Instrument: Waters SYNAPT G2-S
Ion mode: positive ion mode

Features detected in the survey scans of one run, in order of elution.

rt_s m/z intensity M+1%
871 217.103 8.7e2 -
873 321.317 1.4e3 -
873 621.398 9.0e2 61
876 98.955 6.5e4 1
876 139.982 4.4e4 4
876 124.958 7.8e3 -
876 453.795 7.2e3 -
876 115.957 5.9e3 -
876 90.500 5.0e3 -
876 99.962 4.5e3 -
876 165.986 4.2e3 -
876 143.954 3.9e3 -
876 126.954 3.4e3 -
876 102.948 3.2e3 -
876 117.953 2.6e3 -
876 167.982 2.1e3 -
876 101.958 2.0e3 -
876 99.506 1.8e3 -
876 143.975 1.8e3 -
876 91.498 1.6e3 -
876 243.883 1.6e3 -
876 145.949 1.3e3 -
876 87.998 1.3e3 -
876 248.862 1.2e3 -
876 70.985 1.1e3 -
876 79.990 1.0e3 -
876 125.966 9.7e2 -
876 100.503 9.5e2 -
876 142.985 8.7e2 -
876 104.948 8.6e2 -
876 101.950 8.0e2 -
876 138.975 7.9e2 -
876 313.908 7.4e2 -
876 99.952 7.2e2 -
878 184.881 3.2e3 -
878 140.990 3.0e3 -
878 78.992 2.4e3 -
878 156.885 1.6e3 -
878 96.965 9.3e2 -
880 503.218 8.2e2 -
884 122.958 1.1e3 -
891 101.943 1.9e3 -
891 133.922 1.0e3 -
892 131.924 2.2e3 -
892 142.970 1.0e3 -
